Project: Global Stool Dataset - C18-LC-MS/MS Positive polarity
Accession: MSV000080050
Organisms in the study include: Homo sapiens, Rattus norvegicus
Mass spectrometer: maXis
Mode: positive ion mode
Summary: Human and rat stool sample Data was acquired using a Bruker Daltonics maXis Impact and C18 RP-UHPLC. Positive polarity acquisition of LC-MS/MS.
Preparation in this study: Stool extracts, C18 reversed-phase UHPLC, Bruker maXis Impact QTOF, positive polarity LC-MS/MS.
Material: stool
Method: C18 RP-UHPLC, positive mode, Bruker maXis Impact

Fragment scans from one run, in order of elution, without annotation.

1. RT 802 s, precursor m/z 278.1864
118.062/0.11 121.028/0.09 121.095/0.09 128.067/0.08 139.116/0.10 147.114/0.11 148.117/0.11 149.023/1.00 150.022/0.23 167.037/0.10 171.115/0.15 173.118/0.15 178.991/0.08 186.123/0.14 218.095/0.12 234.126/0.22 235.128/0.10 248.144/0.08 249.147/0.23 249.189/0.08 250.150/0.11 263.168/0.09

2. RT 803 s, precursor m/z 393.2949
149.022/0.92 149.048/0.15 152.999/0.12 158.993/0.16 163.116/0.14 171.037/0.16 181.120/0.13 195.109/0.13 207.067/0.13 229.160/0.22 246.183/0.12 257.067/0.12 259.178/0.13 261.108/0.13 266.074/0.13 281.170/0.19 297.182/0.13 303.227/0.13 349.235/0.18 370.206/0.14 391.249/0.12 393.295/1.00

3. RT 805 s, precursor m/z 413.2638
111.047/0.05 111.114/0.05 145.053/0.06 171.002/0.14 178.046/0.08 189.013/0.33 190.016/0.05 215.192/0.06 225.047/0.06 244.070/0.05 280.133/0.06 295.184/0.06 301.138/0.78 302.143/0.12 303.150/0.06 325.213/0.05 329.100/0.05 355.905/0.05 366.209/0.05 410.463/0.06 411.307/0.07 413.262/1.00

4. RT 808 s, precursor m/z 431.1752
121.104/0.06 136.993/0.04 158.960/0.05 164.993/0.04 173.134/0.05 177.047/0.04 194.989/0.04 260.155/0.04 265.945/0.05 279.172/0.04 283.081/0.05 297.933/0.04 313.270/0.04 321.175/0.05 368.323/0.04 380.189/0.05 387.253/0.05 415.149/0.09 416.145/0.10 428.315/0.04 429.317/0.06 431.177/1.00

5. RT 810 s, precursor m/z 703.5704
68.936/0.09 75.008/0.08 125.000/0.10 158.116/0.11 160.192/0.07 176.081/0.08 177.114/0.07 184.070/1.00 185.077/0.10 213.013/0.10 245.127/0.08 283.958/0.08 296.912/0.09 323.123/0.07 380.244/0.08 388.807/0.12 405.215/0.07 407.323/0.07 464.814/0.10 608.362/0.08 648.090/0.08 701.513/0.08

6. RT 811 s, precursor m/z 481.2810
85.872/0.10 130.988/0.09 177.166/0.09 232.949/0.07 266.123/0.09 288.073/0.08 302.137/0.09 312.142/0.08 314.972/0.08 322.120/0.08 323.942/0.08 326.214/0.08 332.212/0.07 333.946/0.07 338.217/0.07 346.252/0.10 415.345/0.10 441.296/0.09 455.217/0.09 461.439/0.08 478.339/0.09 481.281/1.00

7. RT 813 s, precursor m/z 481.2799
113.134/0.11 125.939/0.10 130.070/0.11 140.064/0.12 149.144/0.10 155.099/0.11 174.988/0.10 177.010/0.12 185.891/0.11 203.024/0.15 226.187/0.09 234.885/0.10 260.938/0.09 289.127/0.11 333.979/0.10 343.225/0.10 345.194/0.12 381.186/0.09 435.270/0.09 438.378/0.11 442.282/0.10 481.281/1.00

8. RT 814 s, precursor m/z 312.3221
100.948/0.11 116.105/0.11 149.137/0.11 154.095/0.11 171.079/0.10 184.104/0.10 184.857/0.12 195.120/0.12 209.802/0.11 210.191/0.12 211.071/0.11 214.097/0.11 226.143/0.11 227.031/0.10 259.127/0.12 269.215/0.11 271.156/0.14 309.199/0.12 309.300/0.11 309.800/0.11 310.309/0.15 312.323/1.00

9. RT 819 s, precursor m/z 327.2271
117.956/0.09 128.962/0.06 146.094/0.07 159.115/0.06 175.040/0.06 176.986/0.07 191.141/0.07 205.890/0.08 210.881/0.10 215.888/0.06 219.867/0.06 220.872/0.07 228.111/0.06 233.897/0.11 235.889/0.10 240.878/0.09 243.136/0.09 256.261/0.09 263.889/0.07 324.325/0.07 325.208/0.14 327.227/1.00

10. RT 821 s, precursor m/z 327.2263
115.959/0.11 125.097/0.09 148.082/0.06 151.004/0.08 165.114/0.10 186.217/0.11 210.880/0.08 211.151/0.06 212.876/0.09 213.091/0.07 215.883/0.11 220.866/0.09 222.857/0.09 227.067/0.06 230.748/0.06 230.875/0.15 233.898/0.12 244.884/0.07 245.027/0.06 259.888/0.08 325.207/0.07 327.225/1.00

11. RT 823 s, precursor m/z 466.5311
130.981/0.16 140.071/0.11 165.005/0.11 169.049/0.11 173.128/0.11 176.014/0.12 219.096/0.11 241.076/0.11 243.281/0.12 252.059/0.11 279.205/0.12 298.348/0.15 299.052/0.13 321.282/0.11 329.053/0.11 351.266/0.11 363.160/0.12 368.353/0.14 371.311/0.11 423.052/0.11 427.295/0.11 466.528/1.00

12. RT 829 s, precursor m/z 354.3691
100.077/0.03 102.091/0.05 123.120/0.02 127.882/0.02 129.090/0.02 130.117/0.04 135.119/0.02 156.088/0.02 158.154/0.03 170.157/0.02 172.168/0.02 176.986/0.03 198.793/0.02 228.221/0.02 247.171/0.02 257.197/0.02 284.290/0.37 285.296/0.08 285.353/0.02 296.291/0.02 314.329/0.02 354.370/1.00

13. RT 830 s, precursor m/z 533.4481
154.075/0.27 169.038/0.22 244.840/0.24 256.261/0.22 267.181/0.26 271.153/0.23 282.275/0.23 283.151/0.28 310.973/0.23 318.786/0.33 319.112/0.23 322.266/0.26 354.956/0.22 361.791/0.36 379.813/0.24 393.248/0.22 395.798/0.27 442.812/0.31 493.417/0.22 508.315/0.24 531.382/0.41 533.447/1.00

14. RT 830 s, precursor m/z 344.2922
95.047/0.06 110.056/0.06 116.051/0.05 128.065/0.07 172.112/0.06 209.186/0.07 230.114/0.07 233.953/0.06 235.061/0.05 235.915/0.06 243.889/0.06 245.170/0.07 245.195/0.07 269.183/0.07 274.175/0.05 283.205/0.06 287.162/0.05 305.237/0.06 328.254/0.17 329.264/0.15 330.269/0.06 344.291/1.00

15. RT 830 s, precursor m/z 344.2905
91.052/0.05 105.031/0.05 135.044/0.05 140.116/0.06 173.125/0.05 185.128/0.07 189.051/0.07 189.119/0.05 196.113/0.07 206.967/0.05 230.162/0.07 245.177/0.05 258.899/0.05 260.908/0.06 288.153/0.06 302.102/0.06 328.226/0.06 328.261/0.10 329.274/0.08 329.821/0.06 337.843/0.06 344.290/1.00

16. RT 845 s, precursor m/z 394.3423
106.062/0.01 134.095/0.16 135.098/0.02 282.219/0.01 322.250/0.02 323.258/0.03 324.261/0.01 394.342/1.00

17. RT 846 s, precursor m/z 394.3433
134.095/0.17 135.098/0.02 322.249/0.03 323.256/0.03 324.261/0.01 394.343/1.00

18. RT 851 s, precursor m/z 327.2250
114.094/0.05 117.958/0.05 118.964/0.06 136.969/0.06 148.088/0.06 166.092/0.09 174.863/0.06 186.221/0.07 192.870/0.06 202.255/0.05 215.887/0.09 216.885/0.09 217.880/0.12 220.871/0.06 233.895/0.07 243.882/0.07 246.191/0.06 251.052/0.06 251.907/0.06 258.876/0.07 325.209/0.11 327.227/1.00

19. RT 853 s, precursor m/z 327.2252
63.957/0.06 97.099/0.06 115.960/0.07 142.991/0.09 159.031/0.06 186.218/0.08 194.863/0.09 203.883/0.08 210.879/0.08 215.886/0.06 216.885/0.13 217.888/0.09 220.862/0.07 222.860/0.07 233.893/0.09 243.887/0.10 245.878/0.08 251.904/0.08 263.891/0.06 271.162/0.06 325.211/0.09 327.226/1.00

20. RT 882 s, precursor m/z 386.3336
88.017/0.08 111.066/0.09 117.955/0.08 148.978/0.11 158.832/0.09 159.030/0.08 181.150/0.10 184.987/0.08 189.089/0.10 206.025/0.09 224.022/0.07 321.160/0.08 321.315/0.07 338.318/0.07 341.198/0.08 343.213/0.08 345.186/0.08 364.008/0.09 370.228/0.08 370.301/0.14 372.310/0.08 386.333/1.00

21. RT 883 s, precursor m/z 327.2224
115.963/0.09 133.978/0.07 158.963/0.06 167.114/0.06 186.220/0.06 192.867/0.09 194.865/0.06 194.887/0.07 203.864/0.07 210.875/0.12 212.870/0.06 217.881/0.13 233.892/0.10 235.890/0.08 236.017/0.06 240.869/0.08 243.876/0.09 256.252/0.07 263.887/0.06 285.282/0.06 325.204/0.19 327.222/1.00

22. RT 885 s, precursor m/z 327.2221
98.971/0.06 158.959/0.08 172.050/0.07 192.868/0.10 194.866/0.08 206.039/0.07 215.884/0.18 217.879/0.11 220.863/0.12 230.860/0.08 230.887/0.09 233.896/0.14 234.890/0.11 235.888/0.11 238.871/0.11 240.860/0.08 245.881/0.10 253.909/0.07 261.889/0.10 263.885/0.09 325.206/0.17 327.222/1.00

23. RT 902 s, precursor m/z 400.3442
116.047/0.07 133.070/0.07 161.124/0.09 172.128/0.17 176.006/0.07 187.008/0.06 205.077/0.07 234.153/0.07 235.167/0.07 255.909/0.08 273.089/0.06 275.931/0.07 284.258/0.07 309.184/0.08 326.129/0.07 358.144/0.07 359.198/0.07 384.316/0.07 398.017/0.08 398.223/0.09 398.322/0.16 400.347/1.00

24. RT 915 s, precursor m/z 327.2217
115.963/0.13 117.957/0.09 157.111/0.08 192.868/0.14 210.882/0.17 212.875/0.10 213.875/0.09 215.885/0.12 216.887/0.14 217.881/0.10 219.876/0.09 220.858/0.15 228.885/0.12 230.859/0.12 233.894/0.29 235.888/0.13 243.876/0.35 245.875/0.15 256.888/0.12 261.891/0.17 325.205/0.25 327.222/1.00

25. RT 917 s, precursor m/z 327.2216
84.996/0.11 85.876/0.13 98.101/0.14 98.960/0.17 116.983/0.11 192.870/0.35 202.862/0.15 212.878/0.15 215.885/0.15 217.873/0.17 220.861/0.29 228.889/0.15 233.894/0.31 235.885/0.24 236.896/0.15 238.870/0.18 241.880/0.11 245.871/0.22 246.877/0.11 261.888/0.18 325.207/0.34 327.221/1.00

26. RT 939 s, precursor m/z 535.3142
91.052/0.11 111.039/0.11 137.131/0.11 143.971/0.12 155.033/0.11 186.982/0.18 250.975/0.14 251.120/0.11 265.250/0.11 274.938/0.12 280.866/0.11 301.205/0.14 318.801/0.12 354.807/0.11 362.082/0.12 381.819/0.13 397.823/0.11 426.783/0.15 451.877/0.12 487.255/0.11 491.336/0.11 535.315/1.00

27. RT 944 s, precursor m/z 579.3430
132.101/0.09 153.020/0.08 156.065/0.09 163.065/0.07 227.081/0.07 255.061/0.07 261.148/0.09 273.086/0.07 311.122/0.06 329.238/0.10 351.223/0.07 373.215/0.07 374.214/0.09 384.251/0.07 447.343/0.07 454.803/0.08 513.736/0.08 531.929/0.09 574.313/0.09 577.334/0.12 577.557/0.10 579.342/1.00

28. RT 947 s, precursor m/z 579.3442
158.961/0.11 175.139/0.09 183.087/0.12 184.066/0.10 214.110/0.16 221.112/0.09 232.968/0.12 315.156/0.09 327.222/0.08 343.216/0.09 347.252/0.08 354.928/0.12 414.290/0.08 530.830/0.08 537.427/0.08 557.246/0.08 577.242/0.09 577.313/0.08 577.443/0.08 577.476/0.09 577.551/0.11 579.342/1.00

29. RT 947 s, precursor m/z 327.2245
115.962/0.20 123.079/0.10 192.868/0.12 194.863/0.12 195.866/0.15 202.863/0.17 203.880/0.12 210.882/0.19 214.247/0.09 215.886/0.20 220.863/0.17 222.865/0.12 228.892/0.24 232.863/0.14 233.895/0.29 235.892/0.09 238.877/0.19 243.882/0.12 251.900/0.10 261.889/0.13 325.213/0.23 327.225/1.00

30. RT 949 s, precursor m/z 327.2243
115.964/0.17 117.957/0.16 158.965/0.07 192.872/0.10 210.878/0.17 215.885/0.33 217.883/0.15 220.864/0.08 222.872/0.10 230.869/0.13 232.865/0.07 233.895/0.29 238.878/0.14 239.882/0.09 240.866/0.11 243.881/0.11 245.875/0.10 252.904/0.10 261.891/0.16 263.889/0.10 325.207/0.14 327.224/1.00
